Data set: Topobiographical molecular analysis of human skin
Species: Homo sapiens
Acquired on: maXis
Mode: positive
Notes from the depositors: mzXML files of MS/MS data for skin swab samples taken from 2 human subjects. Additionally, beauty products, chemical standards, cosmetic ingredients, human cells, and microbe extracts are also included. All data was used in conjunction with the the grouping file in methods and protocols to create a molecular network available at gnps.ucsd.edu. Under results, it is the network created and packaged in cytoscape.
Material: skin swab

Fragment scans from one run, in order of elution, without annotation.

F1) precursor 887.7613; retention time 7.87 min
| m/z | rel. int. |
|---|---|
| 173.1548 | 100 |
| 231.1954 | 49 |
| 115.1105 | 27 |
| 289.2397 | 24 |
| 233.1719 | 22 |
| 425.3121 | 19 |
| 347.2872 | 18 |
| 117.0884 | 16 |
| 175.1327 | 16 |
| 367.2722 | 14 |

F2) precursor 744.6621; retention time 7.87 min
| m/z | rel. int. |
|---|---|
| 727.5554 | 100 |
| 728.5574 | 44 |
| 133.0841 | 39 |
| 357.3355 | 30 |
| 289.2393 | 26 |
| 337.1133 | 25 |
| 231.1963 | 24 |
| 173.1549 | 21 |
| 742.5486 | 19 |
| 175.1330 | 16 |

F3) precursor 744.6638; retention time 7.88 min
| m/z | rel. int. |
|---|---|
| 727.5508 | 100 |
| 728.5561 | 59 |
| 133.0849 | 49 |
| 214.1571 | 36 |
| 353.2132 | 32 |
| 243.1740 | 31 |
| 313.3102 | 30 |
| 503.2984 | 29 |
| 177.1108 | 28 |
| 225.2664 | 24 |

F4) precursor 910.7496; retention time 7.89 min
| m/z | rel. int. |
|---|---|
| 906.7012 | 100 |
| 907.7028 | 39 |
| 907.7772 | 15 |
| 563.3702 | 13 |
| 905.6802 | 12 |
| 102.1331 | 11 |
| 679.4636 | 11 |
| 908.6985 | 10 |
| 889.6670 | 10 |
| 908.6048 | 9 |

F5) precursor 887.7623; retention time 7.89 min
| m/z | rel. int. |
|---|---|
| 173.1532 | 100 |
| 231.1966 | 80 |
| 232.2000 | 43 |
| 289.2375 | 34 |
| 115.1128 | 29 |
| 175.1316 | 24 |
| 347.2787 | 23 |
| 233.1714 | 20 |
| 174.1528 | 16 |
| 251.1866 | 16 |

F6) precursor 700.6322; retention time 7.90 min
| m/z | rel. int. |
|---|---|
| 683.5291 | 100 |
| 684.5326 | 36 |
| 177.1112 | 25 |
| 133.0847 | 24 |
| 357.3387 | 16 |
| 221.1360 | 15 |
| 309.1879 | 10 |
| 397.2388 | 8 |
| 313.3093 | 8 |
| 685.5364 | 8 |

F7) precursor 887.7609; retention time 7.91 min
| m/z | rel. int. |
|---|---|
| 173.1519 | 100 |
| 231.1937 | 71 |
| 115.1104 | 37 |
| 289.2329 | 29 |
| 291.2172 | 22 |
| 232.2022 | 21 |
| 347.2736 | 18 |
| 159.1339 | 14 |
| 349.2541 | 14 |
| 290.2438 | 13 |

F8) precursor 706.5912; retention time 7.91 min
| m/z | rel. int. |
|---|---|
| 365.1345 | 100 |
| 366.1389 | 28 |
| 702.5634 | 9 |
| 686.5449 | 6 |
| 367.1422 | 6 |
| 499.3547 | 5 |

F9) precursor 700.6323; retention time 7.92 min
| m/z | rel. int. |
|---|---|
| 683.5274 | 100 |
| 684.5323 | 34 |
| 133.0881 | 30 |
| 313.3048 | 22 |
| 163.0766 | 20 |
| 413.2194 | 17 |
| 177.1101 | 14 |
| 269.2839 | 14 |
| 357.3337 | 14 |
| 135.1002 | 13 |

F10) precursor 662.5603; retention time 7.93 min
| m/z | rel. int. |
|---|---|
| 145.1209 | 100 |
| 659.5417 | 92 |
| 365.1315 | 61 |
| 642.5079 | 57 |
| 273.1344 | 52 |
| 626.4998 | 44 |
| 351.1186 | 41 |
| 242.8607 | 39 |
| 475.3612 | 39 |
| 121.0978 | 38 |

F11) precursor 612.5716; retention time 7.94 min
| m/z | rel. int. |
|---|---|
| 595.4781 | 100 |
| 596.4814 | 30 |
| 597.4795 | 15 |
| 313.3078 | 14 |
| 221.1367 | 11 |
| 371.2248 | 11 |
| 133.0857 | 9 |
| 177.1129 | 7 |
| 265.1604 | 6 |
| 269.2871 | 6 |

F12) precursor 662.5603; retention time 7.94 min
| m/z | rel. int. |
|---|---|
| 642.5026 | 100 |
| 658.5500 | 85 |
| 659.5289 | 85 |
| 145.1214 | 77 |
| 233.1718 | 73 |
| 142.0580 | 70 |
| 243.1212 | 70 |
| 415.8087 | 68 |
| 215.1469 | 65 |
| 155.0680 | 63 |

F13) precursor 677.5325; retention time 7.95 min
| m/z | rel. int. |
|---|---|
| 365.1372 | 100 |
| 337.1042 | 60 |
| 366.1378 | 19 |
| 338.1112 | 7 |
| 675.4624 | 5 |
| 141.1140 | 4 |
| 367.1402 | 4 |

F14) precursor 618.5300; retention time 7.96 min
| m/z | rel. int. |
|---|---|
| 598.4855 | 100 |
| 615.5054 | 48 |
| 616.5161 | 47 |
| 239.1633 | 39 |
| 348.2325 | 39 |
| 358.3406 | 39 |
| 221.1419 | 36 |
| 281.1475 | 36 |
| 309.2039 | 36 |
| 316.3239 | 36 |

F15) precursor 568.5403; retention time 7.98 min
| m/z | rel. int. |
|---|---|
| 551.4519 | 100 |
| 552.4546 | 28 |
| 327.2006 | 16 |
| 133.0863 | 16 |
| 177.1119 | 13 |
| 553.4569 | 10 |
| 313.3095 | 10 |
| 357.3340 | 7 |
| 221.1400 | 6 |

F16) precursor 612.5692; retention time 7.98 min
| m/z | rel. int. |
|---|---|
| 595.4754 | 100 |
| 596.4818 | 34 |
| 371.2235 | 25 |
| 313.3041 | 24 |
| 133.0864 | 20 |
| 463.3831 | 11 |
| 610.4560 | 9 |
| 213.1266 | 9 |
| 221.1374 | 9 |
| 357.3328 | 9 |

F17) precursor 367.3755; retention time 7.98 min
| m/z | rel. int. |
|---|---|
| 365.1355 | 100 |
| 161.1324 | 4 |

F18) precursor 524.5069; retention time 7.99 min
| m/z | rel. int. |
|---|---|
| 507.4247 | 100 |
| 508.4287 | 34 |
| 283.1745 | 16 |
| 133.0851 | 12 |
| 177.1118 | 10 |
| 313.3083 | 10 |
| 221.1380 | 7 |
| 509.4332 | 7 |
| 357.3392 | 5 |
| 284.1753 | 5 |

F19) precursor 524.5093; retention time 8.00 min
| m/z | rel. int. |
|---|---|
| 507.4262 | 100 |
| 508.4280 | 27 |
| 283.1754 | 24 |
| 133.0856 | 13 |
| 177.1121 | 10 |
| 313.3102 | 8 |
| 509.4296 | 6 |

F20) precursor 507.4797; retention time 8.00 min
| m/z | rel. int. |
|---|---|
| 133.0856 | 100 |
| 283.1759 | 98 |
| 177.1099 | 37 |
| 313.3087 | 20 |
| 357.3334 | 18 |
| 265.1621 | 17 |
| 270.2899 | 17 |
| 314.3104 | 17 |
| 141.1605 | 14 |
| 151.0953 | 13 |

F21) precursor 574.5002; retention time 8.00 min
| m/z | rel. int. |
|---|---|
| 337.1017 | 100 |
| 365.1378 | 95 |
| 261.1130 | 69 |
| 554.4382 | 44 |
| 155.0779 | 42 |
| 222.1452 | 42 |
| 469.3640 | 39 |
| 500.5732 | 39 |
| 227.1275 | 35 |
| 480.9873 | 34 |

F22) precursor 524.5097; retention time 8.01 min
| m/z | rel. int. |
|---|---|
| 507.4259 | 100 |
| 508.4294 | 35 |
| 283.1748 | 18 |
| 133.0858 | 12 |
| 313.3101 | 8 |
| 177.1113 | 7 |
| 509.4308 | 7 |
| 357.3372 | 6 |
| 221.1375 | 5 |

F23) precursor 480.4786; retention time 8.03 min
| m/z | rel. int. |
|---|---|
| 463.4002 | 100 |
| 464.4033 | 28 |
| 239.1492 | 25 |
| 133.0865 | 14 |
| 177.1124 | 8 |
| 313.3085 | 5 |

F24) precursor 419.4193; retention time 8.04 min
| m/z | rel. int. |
|---|---|
| 195.1224 | 100 |
| 133.0859 | 70 |
| 177.1105 | 44 |
| 155.1814 | 15 |
| 313.3116 | 11 |
| 127.1488 | 9 |
| 141.1652 | 8 |
| 151.0955 | 8 |
| 314.3091 | 8 |
| 332.3183 | 8 |

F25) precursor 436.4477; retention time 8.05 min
| m/z | rel. int. |
|---|---|
| 419.3739 | 100 |
| 195.1230 | 30 |
| 420.3761 | 25 |
| 133.0857 | 14 |
| 177.1110 | 8 |
| 421.3780 | 5 |

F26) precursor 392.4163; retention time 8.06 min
| m/z | rel. int. |
|---|---|
| 151.0963 | 100 |
| 375.3463 | 81 |
| 133.0850 | 25 |
| 376.3488 | 17 |
| 313.3115 | 8 |
| 152.0987 | 8 |
| 169.1943 | 4 |

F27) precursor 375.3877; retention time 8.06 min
| m/z | rel. int. |
|---|---|
| 151.0962 | 100 |
| 133.0866 | 30 |
| 153.1003 | 14 |
| 141.1638 | 13 |
| 155.1786 | 10 |
| 149.0591 | 10 |
| 107.0688 | 9 |
| 296.6776 | 8 |
| 139.1488 | 8 |
| 152.1020 | 8 |

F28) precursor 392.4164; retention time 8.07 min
| m/z | rel. int. |
|---|---|
| 375.3457 | 100 |
| 151.0961 | 84 |
| 376.3492 | 19 |
| 133.0865 | 19 |
| 152.1010 | 8 |
| 141.1637 | 7 |
| 377.3487 | 7 |
| 313.3083 | 6 |
| 107.0675 | 6 |
| 156.1816 | 5 |

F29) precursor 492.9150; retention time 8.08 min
| m/z | rel. int. |
|---|---|
| 484.3487 | 100 |
| 481.8733 | 86 |
| 173.1553 | 59 |
| 482.3703 | 53 |
| 484.8509 | 48 |
| 485.3522 | 42 |
| 231.1942 | 28 |
| 482.8789 | 28 |
| 214.1562 | 27 |
| 115.1119 | 26 |

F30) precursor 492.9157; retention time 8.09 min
| m/z | rel. int. |
|---|---|
| 484.3486 | 100 |
| 484.8503 | 72 |
| 481.8711 | 63 |
| 173.1522 | 53 |
| 482.3757 | 42 |
| 243.1759 | 37 |
| 272.1969 | 31 |
| 117.0899 | 30 |
| 231.1957 | 27 |
| 115.1107 | 23 |

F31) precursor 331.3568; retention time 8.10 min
| m/z | rel. int. |
|---|---|
| 149.0583 | 100 |
| 105.0324 | 33 |
| 106.0396 | 11 |
| 150.0605 | 10 |
| 247.1397 | 6 |
| 251.1598 | 6 |
| 273.0688 | 5 |
| 141.1588 | 5 |
| 226.2653 | 5 |
| 151.0656 | 5 |

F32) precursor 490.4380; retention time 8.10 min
| m/z | rel. int. |
|---|---|
| 481.8678 | 100 |
| 484.3500 | 74 |
| 173.1533 | 45 |
| 484.8482 | 41 |
| 115.1109 | 40 |
| 231.1948 | 32 |
| 482.3711 | 30 |
| 214.1536 | 26 |
| 482.8731 | 24 |
| 272.1984 | 17 |

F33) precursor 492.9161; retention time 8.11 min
| m/z | rel. int. |
|---|---|
| 484.3484 | 100 |
| 173.1536 | 88 |
| 481.8700 | 80 |
| 484.8497 | 59 |
| 482.3717 | 49 |
| 214.1534 | 38 |
| 243.1756 | 35 |
| 115.1109 | 30 |
| 490.3835 | 27 |
| 490.8862 | 26 |

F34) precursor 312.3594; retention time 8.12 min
| m/z | rel. int. |
|---|---|
| 149.0593 | 100 |
| 293.2117 | 62 |
| 260.1942 | 41 |
| 121.9877 | 34 |
| 255.0978 | 33 |
| 231.0332 | 30 |
| 278.6957 | 29 |
| 310.2112 | 29 |
| 105.0322 | 28 |
| 106.0395 | 26 |

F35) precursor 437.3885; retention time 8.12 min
| m/z | rel. int. |
|---|---|
| 199.1443 | 100 |
| 119.0844 | 85 |
| 419.3694 | 76 |
| 239.1723 | 57 |
| 133.0798 | 54 |
| 213.1220 | 54 |
| 186.1271 | 52 |
| 217.1185 | 52 |
| 226.1306 | 48 |
| 391.3375 | 48 |

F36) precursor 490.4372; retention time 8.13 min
| m/z | rel. int. |
|---|---|
| 481.8710 | 100 |
| 173.1533 | 62 |
| 482.3722 | 60 |
| 484.3489 | 48 |
| 484.8517 | 37 |
| 115.1119 | 32 |
| 233.1737 | 27 |
| 269.7184 | 22 |
| 214.1521 | 20 |
| 231.1933 | 18 |

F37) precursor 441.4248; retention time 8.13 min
| m/z | rel. int. |
|---|---|
| 149.0943 | 100 |
| 121.1000 | 68 |
| 135.0803 | 65 |
| 131.0850 | 63 |
| 137.1308 | 45 |
| 269.2231 | 43 |
| 189.1602 | 42 |
| 427.3480 | 42 |
| 120.0885 | 41 |
| 135.1181 | 41 |

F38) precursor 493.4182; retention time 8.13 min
| m/z | rel. int. |
|---|---|
| 484.3466 | 100 |
| 484.8517 | 55 |
| 481.8697 | 51 |
| 173.1530 | 47 |
| 485.3560 | 33 |
| 482.3713 | 29 |
| 214.1559 | 27 |
| 243.1725 | 23 |
| 115.1102 | 21 |
| 269.7175 | 21 |

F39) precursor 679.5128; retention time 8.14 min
| m/z | rel. int. |
|---|---|
| 365.1369 | 100 |
| 337.1059 | 44 |
| 366.1391 | 25 |
| 338.1068 | 17 |
| 368.1405 | 5 |
| 677.4587 | 5 |
| 677.4118 | 5 |

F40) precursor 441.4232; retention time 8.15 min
| m/z | rel. int. |
|---|---|
| 149.0955 | 100 |
| 135.0807 | 89 |
| 107.0833 | 81 |
| 187.1458 | 63 |
| 123.1168 | 61 |
| 407.3606 | 60 |
| 191.1781 | 56 |
| 409.3293 | 54 |
| 135.1162 | 53 |
| 121.0994 | 51 |

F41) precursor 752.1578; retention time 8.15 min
| m/z | rel. int. |
|---|---|
| 173.1531 | 100 |
| 115.1112 | 54 |
| 175.1322 | 35 |
| 743.5645 | 34 |
| 233.1754 | 27 |
| 429.2813 | 25 |
| 749.5101 | 24 |
| 116.1159 | 24 |
| 117.0894 | 23 |
| 365.1279 | 22 |

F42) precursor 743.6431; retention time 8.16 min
| m/z | rel. int. |
|---|---|
| 173.1535 | 100 |
| 365.1368 | 45 |
| 311.2939 | 41 |
| 233.1709 | 34 |
| 175.1371 | 33 |
| 327.7641 | 32 |
| 740.5786 | 31 |
| 231.1989 | 28 |
| 347.2811 | 28 |
| 539.4019 | 27 |

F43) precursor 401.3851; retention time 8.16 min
| m/z | rel. int. |
|---|---|
| 291.2628 | 100 |
| 381.3484 | 73 |
| 399.3050 | 53 |
| 135.1140 | 45 |
| 161.1399 | 43 |
| 142.0792 | 40 |
| 399.3619 | 38 |
| 201.1216 | 35 |
| 384.3258 | 35 |
| 179.0990 | 32 |

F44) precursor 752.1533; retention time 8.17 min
| m/z | rel. int. |
|---|---|
| 231.1915 | 100 |
| 173.1525 | 76 |
| 117.0913 | 59 |
| 115.1119 | 44 |
| 743.0657 | 43 |
| 749.4847 | 39 |
| 750.4615 | 36 |
| 233.1754 | 32 |
| 337.1059 | 30 |
| 743.5598 | 30 |

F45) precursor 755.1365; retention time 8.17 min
| m/z | rel. int. |
|---|---|
| 751.5752 | 100 |
| 752.0721 | 99 |
| 752.5750 | 67 |
| 753.0814 | 32 |
| 115.1118 | 17 |
| 174.1552 | 17 |
| 173.1526 | 15 |
| 231.1946 | 15 |
| 289.2387 | 15 |
| 117.0909 | 14 |

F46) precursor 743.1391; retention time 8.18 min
| m/z | rel. int. |
|---|---|
| 173.1511 | 100 |
| 327.7595 | 80 |
| 269.7199 | 77 |
| 115.1116 | 50 |
| 231.1972 | 50 |
| 559.9286 | 43 |
| 175.1328 | 33 |
| 233.1750 | 32 |
| 330.2283 | 32 |
| 723.5676 | 31 |

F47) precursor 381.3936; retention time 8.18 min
| m/z | rel. int. |
|---|---|
| 159.1153 | 100 |
| 261.2531 | 59 |
| 145.1002 | 54 |
| 133.0986 | 50 |
| 137.1321 | 49 |
| 173.1347 | 47 |
| 207.2065 | 43 |
| 187.1484 | 39 |
| 255.2128 | 37 |
| 283.2394 | 36 |

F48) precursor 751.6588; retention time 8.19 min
| m/z | rel. int. |
|---|---|
| 749.4794 | 100 |
| 173.1538 | 85 |
| 233.1752 | 35 |
| 117.0909 | 33 |
| 175.1339 | 33 |
| 743.5585 | 33 |
| 115.0773 | 29 |
| 561.3831 | 28 |
| 748.5207 | 24 |
| 371.2399 | 22 |

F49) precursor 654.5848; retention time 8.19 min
| m/z | rel. int. |
|---|---|
| 337.1037 | 100 |
| 311.2936 | 60 |
| 338.1080 | 42 |
| 652.4467 | 28 |
| 312.2969 | 19 |
| 339.1122 | 18 |
| 651.4470 | 16 |
| 133.0949 | 8 |
| 259.1082 | 8 |
| 638.4984 | 8 |

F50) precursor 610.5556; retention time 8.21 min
| m/z | rel. int. |
|---|---|
| 311.2930 | 100 |
| 593.4616 | 30 |
| 312.2955 | 26 |
| 594.4728 | 16 |
| 168.8053 | 11 |
| 157.1046 | 10 |
| 93.0689 | 10 |
| 213.0133 | 9 |
| 159.1146 | 9 |
| 183.0720 | 8 |

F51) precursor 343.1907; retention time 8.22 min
| m/z | rel. int. |
|---|---|
| 163.0758 | 100 |
| 105.0324 | 25 |
| 164.0789 | 14 |

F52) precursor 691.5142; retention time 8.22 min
| m/z | rel. int. |
|---|---|
| 689.4192 | 100 |
| 209.0774 | 73 |
| 125.0947 | 66 |
| 483.3671 | 66 |
| 689.4648 | 62 |
| 397.2215 | 55 |
| 227.1281 | 51 |
| 360.2492 | 48 |
| 415.2300 | 40 |
| 219.1035 | 39 |

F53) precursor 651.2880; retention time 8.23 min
| m/z | rel. int. |
|---|---|
| 337.1044 | 100 |
| 338.1085 | 22 |
| 649.4232 | 14 |
| 339.1128 | 8 |
| 296.1470 | 6 |
| 156.0822 | 5 |
| 249.1441 | 5 |
| 296.1949 | 5 |
| 297.1640 | 5 |
| 323.2279 | 5 |

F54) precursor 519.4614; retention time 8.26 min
| m/z | rel. int. |
|---|---|
| 510.8913 | 100 |
| 511.3940 | 90 |
| 513.3694 | 65 |
| 173.1532 | 38 |
| 511.8955 | 38 |
| 513.8673 | 29 |
| 175.1321 | 29 |
| 311.2961 | 21 |
| 115.1126 | 19 |
| 117.0893 | 18 |

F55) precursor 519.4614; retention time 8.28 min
| m/z | rel. int. |
|---|---|
| 510.8924 | 100 |
| 511.3933 | 63 |
| 173.1535 | 45 |
| 513.3693 | 44 |
| 513.8701 | 28 |
| 298.7379 | 21 |
| 511.8931 | 20 |
| 243.1762 | 15 |
| 231.1961 | 15 |
| 214.1523 | 15 |

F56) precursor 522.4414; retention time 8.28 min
| m/z | rel. int. |
|---|---|
| 513.3663 | 100 |
| 510.8926 | 97 |
| 511.3929 | 81 |
| 173.1530 | 61 |
| 519.4041 | 56 |
| 519.9070 | 53 |
| 115.1112 | 50 |
| 513.8727 | 45 |
| 511.8929 | 36 |
| 243.1758 | 27 |

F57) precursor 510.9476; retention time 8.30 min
| m/z | rel. int. |
|---|---|
| 173.1542 | 100 |
| 231.1932 | 57 |
| 115.1104 | 56 |
| 269.7185 | 54 |
| 233.1723 | 47 |
| 243.1752 | 38 |
| 298.7399 | 37 |
| 405.3230 | 36 |
| 270.2219 | 32 |
| 327.7671 | 31 |

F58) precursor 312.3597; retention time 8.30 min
| m/z | rel. int. |
|---|---|
| 149.0587 | 100 |
| 105.0357 | 28 |
| 211.0938 | 23 |
| 251.0462 | 23 |
| 170.9951 | 18 |
| 249.1848 | 17 |
| 261.2632 | 17 |
| 135.0771 | 17 |
| 181.1563 | 17 |
| 228.9978 | 17 |

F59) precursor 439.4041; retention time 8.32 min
| m/z | rel. int. |
|---|---|
| 107.0852 | 100 |
| 121.1014 | 77 |
| 95.0852 | 75 |
| 173.1333 | 75 |
| 133.1003 | 67 |
| 123.1164 | 60 |
| 139.0760 | 58 |
| 105.0713 | 55 |
| 159.1146 | 55 |
| 163.1474 | 55 |

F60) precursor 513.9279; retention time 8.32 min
| m/z | rel. int. |
|---|---|
| 173.1536 | 100 |
| 510.8896 | 56 |
| 214.1529 | 49 |
| 511.3966 | 48 |
| 231.1953 | 42 |
| 269.7185 | 32 |
| 272.1965 | 30 |
| 117.0907 | 28 |
| 512.3968 | 27 |
| 115.1114 | 27 |
